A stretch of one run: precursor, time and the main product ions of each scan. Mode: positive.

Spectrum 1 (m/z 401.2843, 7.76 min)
strong (>30%): 401.284 296.292
medium (5-30%): 297.295
weak (<5%): 298.296

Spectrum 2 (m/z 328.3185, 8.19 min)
strong (>30%): 328.319
medium (5-30%): 104.072

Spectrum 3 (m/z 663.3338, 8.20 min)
strong (>30%): 663.335
medium (5-30%): 543.384

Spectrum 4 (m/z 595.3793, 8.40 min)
strong (>30%): 595.378
weak (<5%): 509.279

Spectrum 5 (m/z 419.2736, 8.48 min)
strong (>30%): 419.274 297.275
medium (5-30%): 298.278 293.134

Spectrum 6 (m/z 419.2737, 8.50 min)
strong (>30%): 419.273
medium (5-30%): 297.274 298.278 293.134
weak (<5%): 155.067

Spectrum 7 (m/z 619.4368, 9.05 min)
strong (>30%): 619.437
weak (<5%): 617.410

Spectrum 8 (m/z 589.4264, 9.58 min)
strong (>30%): 589.427
weak (<5%): 588.711

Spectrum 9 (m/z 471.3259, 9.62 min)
strong (>30%): 471.326
medium (5-30%): 413.321 414.319 307.106 251.047
weak (<5%): 363.167

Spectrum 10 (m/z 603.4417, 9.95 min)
strong (>30%): 603.440

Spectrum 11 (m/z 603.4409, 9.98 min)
strong (>30%): 603.441

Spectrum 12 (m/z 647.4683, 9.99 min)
strong (>30%): 647.467

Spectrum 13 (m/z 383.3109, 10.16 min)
strong (>30%): 383.310
medium (5-30%): 214.251 215.255
weak (<5%): 368.376

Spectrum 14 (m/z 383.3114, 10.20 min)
strong (>30%): 383.310
weak (<5%): 214.252 338.377

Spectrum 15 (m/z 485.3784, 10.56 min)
strong (>30%): 485.377

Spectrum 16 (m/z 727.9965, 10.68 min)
strong (>30%): 144.073 133.085 166.088 333.182 421.238 377.215 117.094 177.113 419.217 341.338 188.096 210.108

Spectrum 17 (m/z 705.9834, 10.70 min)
strong (>30%): 177.108 133.084 166.085 421.230 377.213 144.078

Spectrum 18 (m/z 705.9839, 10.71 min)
strong (>30%): 166.087 177.111 133.085 144.076 188.100 377.207 419.206 421.240

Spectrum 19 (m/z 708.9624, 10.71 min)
strong (>30%): 708.962
medium (5-30%): 133.085 144.077 166.088 188.100 377.214

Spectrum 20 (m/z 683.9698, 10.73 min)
strong (>30%): 177.111 166.087 133.085 144.076 232.128 377.209 210.112 188.100
medium (5-30%): 102.069 657.367 333.182 421.237 124.079 499.349 287.141 221.139 613.339 658.371

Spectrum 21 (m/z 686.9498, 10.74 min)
strong (>30%): 686.948
medium (5-30%): 133.083 177.111 166.088 210.116 421.240
weak (<5%): 144.076 377.218 188.096

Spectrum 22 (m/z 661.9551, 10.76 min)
strong (>30%): 177.108 144.075 133.085 309.275 188.100 166.089 311.290 657.367 377.211 232.126 221.135
medium (5-30%): 613.337 421.236 573.397 124.080 102.068 155.096 529.368 455.329 469.346 334.189

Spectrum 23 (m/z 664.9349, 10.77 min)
strong (>30%): 664.934
medium (5-30%): 309.273 144.074 177.109 188.100 311.292
weak (<5%): 133.086 377.209 657.366 166.087

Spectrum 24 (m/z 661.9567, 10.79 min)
strong (>30%): 133.085 333.186 177.111 309.275 166.089 659.466 377.213 144.075 311.292 221.138 289.157 385.257 421.232 188.098
medium (5-30%): 463.251

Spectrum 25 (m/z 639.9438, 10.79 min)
strong (>30%): 133.086 166.087 283.260 144.075 311.291 188.103 210.111 117.092 177.110 485.331 221.134 102.068
medium (5-30%): 127.148 312.286

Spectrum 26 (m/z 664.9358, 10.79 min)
strong (>30%): 664.935
medium (5-30%): 309.281 177.109 133.086 188.101 312.300 144.074 311.289

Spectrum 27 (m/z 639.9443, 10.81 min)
strong (>30%): 133.084 177.109 144.077 188.100 283.260 166.088 311.290 377.215 284.259 333.189 421.239 419.219 221.137 178.112
medium (5-30%): 253.283 210.113 422.241 613.331 102.064 375.191 141.162 289.167

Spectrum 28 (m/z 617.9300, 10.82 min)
strong (>30%): 133.086 177.110 615.437
medium (5-30%): 377.209 166.090 144.075 221.138 188.097 232.129

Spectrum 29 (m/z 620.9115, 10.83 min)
strong (>30%): 620.910
medium (5-30%): 133.086 144.075
weak (<5%): 377.211 188.101

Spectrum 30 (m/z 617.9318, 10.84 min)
strong (>30%): 133.085 177.111 144.074 188.101 166.087 615.450 377.217 421.238
medium (5-30%): 221.136 471.322 265.165 309.187 419.225 331.173 391.183

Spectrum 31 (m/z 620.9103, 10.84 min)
strong (>30%): 620.911
medium (5-30%): 177.112 144.075
weak (<5%): 333.184 133.085 188.098 221.137 421.241 377.209

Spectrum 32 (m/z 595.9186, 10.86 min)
strong (>30%): 144.075 177.110 166.088 133.087 377.210 221.134 333.187
medium (5-30%): 131.069 419.221 210.118 188.098 513.374 569.320 421.239

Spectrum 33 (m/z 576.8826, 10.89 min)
strong (>30%): 576.887
medium (5-30%): 144.076 133.082 377.213 537.290 188.102

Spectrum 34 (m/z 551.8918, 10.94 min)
strong (>30%): 144.076 133.086 177.109 525.289 377.208 166.089 499.353 465.268 188.101 331.170 526.302
medium (5-30%): 102.067 265.161

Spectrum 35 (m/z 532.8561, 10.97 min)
strong (>30%): 532.855
medium (5-30%): 133.085 377.207 144.078 525.283 166.088 177.111

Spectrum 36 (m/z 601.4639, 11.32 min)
strong (>30%): 601.463

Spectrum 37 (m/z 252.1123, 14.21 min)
strong (>30%): 176.141 252.112
medium (5-30%): 134.095 146.095 133.087 160.110 177.144 158.094 148.110 145.088 159.102 144.078 184.051 132.081 147.102 131.071 119.073 117.069 120.078
weak (<5%): 162.088 118.064 186.047

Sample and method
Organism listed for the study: Homo sapiens
Mass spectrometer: maXis
Sample: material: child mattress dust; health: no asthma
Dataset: Mattress Dust
Keywords: asthma
MassIVE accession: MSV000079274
